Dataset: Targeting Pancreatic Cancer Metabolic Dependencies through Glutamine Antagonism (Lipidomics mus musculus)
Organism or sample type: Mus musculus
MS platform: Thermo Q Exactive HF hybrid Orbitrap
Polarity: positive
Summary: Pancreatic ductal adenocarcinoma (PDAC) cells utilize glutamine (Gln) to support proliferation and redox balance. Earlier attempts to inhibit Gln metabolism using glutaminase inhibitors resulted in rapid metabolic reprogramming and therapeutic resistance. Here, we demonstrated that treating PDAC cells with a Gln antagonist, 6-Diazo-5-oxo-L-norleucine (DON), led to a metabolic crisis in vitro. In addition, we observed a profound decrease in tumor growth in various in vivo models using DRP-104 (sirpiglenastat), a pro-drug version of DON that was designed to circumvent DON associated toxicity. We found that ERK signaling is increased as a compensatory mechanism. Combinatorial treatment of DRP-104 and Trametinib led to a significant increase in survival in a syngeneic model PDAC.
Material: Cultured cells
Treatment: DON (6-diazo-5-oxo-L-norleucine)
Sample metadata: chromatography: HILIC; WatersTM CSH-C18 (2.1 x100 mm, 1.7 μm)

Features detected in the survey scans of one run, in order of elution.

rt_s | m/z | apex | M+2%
718 | 790.606 | 1.4e5 | 17
718 | 755.037 | 1.3e5 | -
718 | 836.538 | 1.2e5 | 12
718 | 812.493 | 1.1e5 | 33
718 | 874.484 | 1.0e5 | 15
718 | 852.502 | 7.1e4 | -
718 | 640.603 | 6.5e4 | -
718 | 897.471 | 4.4e4 | 21
718 | 924.490 | 3.4e4 | -
718 | 855.486 | 3.2e4 | -
718 | 724.528 | 2.6e4 | -
718 | 1486.080 | 2.5e4 | -
718 | 912.524 | 2.1e4 | -
718 | 867.990 | 1.9e4 | -
718 | 613.555 | 1.6e4 | -
718 | 385.753 | 1.6e4 | -
718 | 833.495 | 1.5e4 | -
718 | 870.453 | 1.4e4 | -
720 | 743.544 | 4.8e4 | -
720 | 825.501 | 2.8e4 | -
720 | 1120.308 | 2.6e4 | -
720 | 732.902 | 2.3e4 | -
720 | 896.466 | 2.0e4 | -
720 | 981.444 | 2.0e4 | 36
720 | 794.528 | 1.9e4 | -
720 | 891.454 | 1.9e4 | -
720 | 797.025 | 1.3e4 | -
721 | 831.525 | 2.4e4 | -
721 | 921.515 | 1.9e4 | -
721 | 822.995 | 1.4e4 | -
723 | 505.449 | 2.5e4 | -
725 | 555.889 | 1.7e5 | -
725 | 593.905 | 1.7e5 | -
725 | 535.883 | 1.3e5 | -
725 | 536.165 | 1.3e5 | 25
725 | 578.905 | 1.3e5 | -
725 | 593.942 | 1.2e5 | -
725 | 574.911 | 7.8e4 | -
725 | 738.540 | 4.9e4 | -
725 | 553.894 | 3.5e4 | -
726 | 764.522 | 6.3e4 | 19
726 | 786.504 | 1.6e4 | -
726 | 740.523 | 1.5e4 | -
729 | 814.572 | 4.6e4 | -
729 | 1018.521 | 2.2e4 | -
730 | 532.470 | 9.8e4 | -
730 | 889.580 | 8.2e4 | 22
730 | 492.477 | 5.8e4 | -
730 | 510.488 | 5.5e4 | -
730 | 568.541 | 4.0e4 | -
730 | 930.606 | 1.5e4 | -
731 | 804.551 | 1.9e5 | 17
731 | 911.561 | 1.6e5 | 19
731 | 629.550 | 1.5e5 | 12
731 | 933.543 | 7.0e4 | 20
731 | 868.590 | 4.0e4 | -
731 | 889.529 | 3.7e4 | -
731 | 591.534 | 3.2e4 | -
731 | 927.527 | 2.2e4 | -
731 | 1031.510 | 1.4e4 | -
731 | 895.528 | 1.4e4 | -
731 | 821.528 | 1.4e4 | -
731 | 902.512 | 1.3e4 | -
733 | 873.546 | 3.0e4 | -
733 | 851.564 | 2.0e4 | -
734 | 766.475 | 2.2e4 | -
734 | 746.533 | 2.1e4 | -
735 | 742.575 | 9.9e4 | 14
735 | 744.493 | 4.2e4 | -
737 | 845.550 | 1.5e4 | -
738 | 702.543 | 3.0e4 | -
738 | 790.606 | 2.8e4 | -
738 | 823.569 | 2.5e4 | -
738 | 427.393 | 2.2e4 | -
738 | 796.584 | 1.8e4 | -
738 | 894.606 | 1.4e4 | -
739 | 796.524 | 1.1e5 | -
739 | 788.576 | 7.0e4 | -
739 | 862.554 | 6.8e4 | 17
739 | 726.541 | 3.9e4 | -
739 | 767.542 | 2.8e4 | -
739 | 409.382 | 2.7e4 | -
739 | 770.060 | 2.7e4 | -
739 | 444.419 | 2.4e4 | -
739 | 950.506 | 2.0e4 | -
739 | 447.396 | 1.7e4 | -
739 | 944.556 | 1.5e4 | -
739 | 758.197 | 1.4e4 | -
741 | 816.622 | 1.4e5 | 8
741 | 838.509 | 9.6e4 | -
741 | 781.052 | 8.1e4 | -
741 | 900.499 | 6.5e4 | -
741 | 878.518 | 4.9e4 | -
741 | 923.486 | 3.6e4 | -
741 | 856.537 | 3.3e4 | -
741 | 757.570 | 2.5e4 | -
741 | 563.539 | 1.8e4 | -
741 | 769.558 | 1.7e4 | -
741 | 938.539 | 1.7e4 | -
741 | 846.538 | 1.7e4 | -
741 | 859.511 | 1.7e4 | -
741 | 922.481 | 1.6e4 | -
741 | 614.587 | 1.5e4 | -
741 | 851.516 | 1.4e4 | -
741 | 985.480 | 1.4e4 | -
742 | 788.543 | 1.5e5 | 93
742 | 740.559 | 5.7e4 | -
742 | 810.525 | 5.2e4 | 75
742 | 758.942 | 1.7e4 | -
742 | 551.503 | 1.3e4 | -
742 | 405.299 | 1.3e4 | -
743 | 881.501 | 2.5e4 | -
743 | 666.507 | 2.3e4 | -
743 | 832.508 | 2.1e4 | -
744 | 714.543 | 5.0e4 | -
744 | 880.591 | 4.4e4 | -
744 | 603.534 | 3.4e4 | -
744 | 885.546 | 3.0e4 | -
744 | 834.501 | 1.9e4 | -
744 | 907.528 | 1.5e4 | -
747 | 754.574 | 9.9e4 | 12
747 | 736.527 | 2.8e4 | -
748 | 782.570 | 2.4e4 | -
748 | 933.543 | 1.3e4 | -
750 | 768.590 | 3.0e4 | -
751 | 830.567 | 1.6e5 | 16
751 | 836.539 | 5.3e4 | -
751 | 849.585 | 5.0e4 | 20
751 | 740.522 | 2.6e4 | -
751 | 893.549 | 1.6e4 | -
752 | 776.543 | 1.2e5 | 11
752 | 814.559 | 8.0e4 | 15
752 | 792.611 | 7.2e4 | -
752 | 735.563 | 7.1e4 | -
752 | 798.525 | 3.7e4 | -
752 | 871.566 | 3.1e4 | -
752 | 770.509 | 3.1e4 | -
752 | 812.494 | 2.9e4 | 30
752 | 915.544 | 2.8e4 | 98
752 | 874.484 | 2.7e4 | -
752 | 852.503 | 2.5e4 | -
752 | 717.590 | 2.3e4 | -
752 | 820.507 | 1.7e4 | -
752 | 866.611 | 1.6e4 | -
752 | 858.522 | 1.4e4 | -
754 | 589.555 | 2.7e4 | -
755 | 730.574 | 9.2e4 | -
755 | 895.567 | 4.8e4 | -
755 | 748.528 | 4.0e4 | -
755 | 890.611 | 3.7e4 | -
755 | 726.541 | 1.9e4 | -
755 | 814.592 | 1.5e4 | -
756 | 873.585 | 7.1e4 | 17
756 | 613.555 | 3.5e4 | -
757 | 847.521 | 4.5e4 | -
757 | 743.546 | 3.7e4 | -
757 | 803.558 | 2.5e4 | -
757 | 897.528 | 1.6e4 | -
759 | 720.554 | 1.6e5 | -
759 | 834.600 | 1.6e5 | 18
759 | 536.503 | 1.5e5 | 6
759 | 518.493 | 1.2e5 | -
759 | 594.557 | 1.2e5 | 6
759 | 812.550 | 1.1e5 | -
759 | 555.889 | 4.7e4 | -
759 | 785.531 | 4.5e4 | -
759 | 825.540 | 3.4e4 | -
759 | 728.074 | 2.4e4 | -
759 | 870.508 | 2.3e4 | -
759 | 816.622 | 2.3e4 | -
759 | 742.535 | 2.2e4 | -
759 | 574.459 | 2.0e4 | -
759 | 754.062 | 1.6e4 | -
759 | 802.556 | 1.5e4 | -
759 | 553.894 | 1.3e4 | -
760 | 537.879 | 1.2e5 | -
760 | 597.936 | 4.9e4 | -
760 | 578.905 | 2.8e4 | -
760 | 577.519 | 2.5e4 | -
760 | 856.582 | 2.1e4 | -
760 | 554.905 | 1.6e4 | -
760 | 534.886 | 1.3e4 | -
761 | 692.523 | 7.9e4 | 12
761 | 593.905 | 2.8e4 | -
761 | 719.460 | 1.5e4 | -
761 | 574.911 | 1.4e4 | -
761 | 806.533 | 1.3e4 | -
761 | 619.918 | 1.2e4 | -
763 | 697.478 | 2.4e4 | -
763 | 766.574 | 1.7e4 | -
764 | 780.589 | 9.0e4 | 13
764 | 682.562 | 6.1e4 | 12
764 | 738.528 | 3.1e4 | -
764 | 807.532 | 2.2e4 | -
764 | 520.509 | 1.7e4 | -
765 | 748.549 | 1.1e5 | 14
765 | 792.512 | 2.0e4 | -
766 | 770.530 | 3.6e4 | -
768 | 924.270 | 4.3e4 | 62
768 | 740.559 | 3.5e4 | -
768 | 966.297 | 2.4e4 | 37
768 | 965.296 | 2.4e4 | -
769 | 690.507 | 1.1e5 | -
769 | 792.611 | 8.9e4 | 15
769 | 761.578 | 7.3e4 | -
769 | 900.500 | 3.0e4 | -
769 | 923.487 | 1.6e4 | -
770 | 865.529 | 9.4e4 | -
770 | 746.510 | 4.8e4 | -
770 | 782.556 | 4.0e4 | -
770 | 838.509 | 3.1e4 | -
770 | 712.489 | 2.7e4 | -
770 | 768.491 | 2.6e4 | -
770 | 710.512 | 1.9e4 | -
770 | 734.471 | 1.3e4 | -
772 | 736.585 | 2.9e4 | -
772 | 806.605 | 2.0e4 | -
774 | 764.556 | 3.2e4 | -
776 | 816.590 | 7.2e4 | 19
777 | 718.539 | 7.3e4 | 11
777 | 738.541 | 4.5e4 | -
777 | 774.564 | 3.6e4 | 20
778 | 762.504 | 7.5e4 | 15
778 | 770.570 | 4.8e4 | -
778 | 723.493 | 2.8e4 | -
778 | 748.576 | 2.2e4 | -
778 | 603.535 | 1.8e4 | -
778 | 702.543 | 1.7e4 | -
779 | 891.544 | 5.9e4 | 17
779 | 894.606 | 1.8e4 | -
779 | 794.507 | 1.4e4 | -
779 | 674.512 | 1.4e4 | -
779 | 899.562 | 1.3e4 | -
779 | 869.463 | 1.3e4 | -
781 | 750.543 | 1.2e5 | 12
781 | 772.525 | 2.8e4 | -
781 | 864.525 | 2.2e4 | -
781 | 745.475 | 1.6e4 | -
782 | 712.525 | 1.0e5 | -
782 | 730.574 | 9.3e4 | -
782 | 766.574 | 3.0e4 | -
782 | 818.627 | 2.1e4 | -
782 | 797.502 | 1.7e4 | -
783 | 717.590 | 1.6e5 | 10
783 | 842.625 | 5.6e4 | -
783 | 932.622 | 5.0e4 | -
783 | 739.572 | 4.5e4 | -
783 | 558.485 | 3.7e4 | -
783 | 937.577 | 3.4e4 | -
783 | 536.503 | 2.1e4 | -
783 | 518.493 | 1.6e4 | -
783 | 915.595 | 1.5e4 | -
783 | 926.516 | 1.4e4 | -
785 | 594.556 | 2.1e4 | -
785 | 575.503 | 1.9e4 | -
785 | 655.566 | 1.8e4 | -
785 | 864.608 | 1.8e4 | -
785 | 731.606 | 1.6e4 | -
785 | 808.572 | 1.5e4 | -
786 | 738.504 | 1.5e5 | 7
786 | 760.486 | 8.7e4 | -
786 | 810.597 | 5.2e4 | -
786 | 927.527 | 4.8e4 | -
786 | 1031.511 | 2.8e4 | -
786 | 845.463 | 2.5e4 | -
786 | 728.559 | 1.4e4 | -
787 | 1018.521 | 6.4e4 | -
787 | 991.502 | 2.2e4 | -
787 | 1053.492 | 1.9e4 | -
787 | 899.550 | 1.8e4 | -
787 | 1015.547 | 1.6e4 | -
787 | 949.518 | 1.4e4 | -
787 | 1076.480 | 1.4e4 | -
787 | 1103.499 | 1.3e4 | -
787 | 554.477 | 1.3e4 | -
788 | 742.536 | 8.0e4 | -
788 | 754.535 | 4.0e4 | -
788 | 827.513 | 1.9e4 | -
788 | 662.512 | 1.5e4 | -
788 | 700.527 | 1.4e4 | -
790 | 796.585 | 6.8e4 | -
790 | 868.642 | 4.0e4 | -
790 | 763.604 | 1.4e4 | -
790 | 839.513 | 1.3e4 | -
791 | 810.502 | 1.2e5 | 11
791 | 830.566 | 3.9e4 | -
791 | 698.512 | 1.6e4 | -
792 | 792.611 | 6.7e4 | -
792 | 895.480 | 4.2e4 | -
792 | 718.539 | 2.6e4 | -
792 | 361.234 | 2.1e4 | -
792 | 765.560 | 1.8e4 | -
792 | 873.497 | 1.3e4 | -
792 | 814.593 | 1.3e4 | -
794 | 512.504 | 8.7e4 | -
794 | 534.485 | 7.1e4 | -
794 | 834.600 | 6.0e4 | -
794 | 570.557 | 3.2e4 | -
794 | 691.510 | 1.8e4 | -
795 | 840.589 | 1.6e5 | 14
795 | 712.528 | 5.7e4 | -
795 | 862.556 | 3.9e4 | -
795 | 925.565 | 2.5e4 | -
795 | 884.537 | 2.0e4 | -
795 | 814.536 | 1.5e4 | -
796 | 792.554 | 6.9e4 | -
796 | 823.518 | 3.4e4 | -
796 | 876.659 | 2.2e4 | -
796 | 873.563 | 1.9e4 | -
796 | 945.550 | 1.7e4 | -
798 | 791.568 | 1.0e5 | 30
798 | 833.553 | 9.3e4 | -
798 | 857.598 | 6.1e4 | -
798 | 895.544 | 4.1e4 | -
798 | 795.608 | 2.6e4 | -
798 | 851.581 | 2.4e4 | -
798 | 371.162 | 1.7e4 | -
798 | 876.547 | 1.7e4 | -
798 | 462.342 | 1.5e4 | -
798 | 351.257 | 1.5e4 | -
798 | 364.269 | 1.4e4 | -
798 | 437.287 | 1.3e4 | -
798 | 405.347 | 1.3e4 | -
799 | 704.559 | 1.7e5 | -
799 | 750.612 | 1.3e5 | -
799 | 792.491 | 1.2e5 | -
799 | 824.626 | 7.6e4 | -
799 | 730.514 | 6.5e4 | -
799 | 799.517 | 6.4e4 | -
799 | 842.637 | 5.4e4 | -
799 | 818.626 | 3.2e4 | -
799 | 796.544 | 3.1e4 | -
799 | 726.541 | 3.1e4 | -
799 | 877.468 | 2.6e4 | -
799 | 761.578 | 2.2e4 | -
799 | 590.426 | 2.1e4 | -
799 | 816.622 | 1.7e4 | -
799 | 426.290 | 1.6e4 | -
799 | 359.240 | 1.6e4 | -
799 | 464.373 | 1.5e4 | -
799 | 783.023 | 1.4e4 | -
799 | 394.353 | 1.3e4 | -
800 | 891.544 | 6.1e4 | -
800 | 780.590 | 2.5e4 | -
800 | 826.510 | 2.3e4 | -
800 | 822.540 | 1.9e4 | -
800 | 356.291 | 1.7e4 | -
800 | 372.184 | 1.7e4 | -
800 | 850.554 | 1.5e4 | -
800 | 540.141 | 1.3e4 | -
802 | 853.528 | 9.7e4 | -
802 | 804.622 | 6.5e4 | -
802 | 597.936 | 3.4e4 | -
802 | 860.615 | 1.4e4 | -
802 | 763.439 | 1.3e4 | -
802 | 399.250 | 1.3e4 | -
803 | 994.521 | 1.0e5 | 12
803 | 903.527 | 5.9e4 | -
803 | 736.585 | 3.6e4 | -
803 | 850.643 | 2.7e4 | -
803 | 897.580 | 1.3e4 | -
804 | 730.574 | 1.5e5 | 10
804 | 814.571 | 1.2e5 | -
804 | 698.512 | 6.3e4 | -
804 | 425.287 | 4.6e4 | -
806 | 758.483 | 3.2e4 | -
806 | 438.378 | 2.5e4 | -
806 | 788.616 | 2.0e4 | -
806 | 642.440 | 1.6e4 | -
807 | 796.524 | 1.1e5 | 38
807 | 796.586 | 9.8e4 | -
807 | 818.507 | 4.5e4 | -
807 | 560.501 | 4.0e4 | -
807 | 917.560 | 3.7e4 | -
807 | 355.149 | 1.9e4 | -
808 | 742.538 | 1.7e5 | -
808 | 832.582 | 1.4e5 | -
808 | 546.485 | 9.8e4 | -
808 | 879.544 | 6.6e4 | -
808 | 756.590 | 6.6e4 | -
808 | 538.519 | 6.5e4 | -
808 | 524.503 | 6.2e4 | -
808 | 910.510 | 3.0e4 | -
808 | 596.572 | 2.8e4 | -
808 | 883.492 | 2.0e4 | -
808 | 840.587 | 1.9e4 | -
808 | 860.505 | 1.6e4 | -
809 | 825.533 | 1.7e5 | -
809 | 818.605 | 1.4e5 | -
809 | 582.556 | 9.8e4 | -
809 | 822.599 | 8.7e4 | -
809 | 780.610 | 8.4e4 | -
809 | 506.493 | 6.3e4 | -
809 | 822.559 | 5.6e4 | -
809 | 868.653 | 3.7e4 | -
809 | 420.278 | 3.3e4 | -
809 | 376.209 | 3.2e4 | -
809 | 500.322 | 3.1e4 | -
809 | 554.175 | 1.8e4 | -
809 | 405.347 | 1.6e4 | -
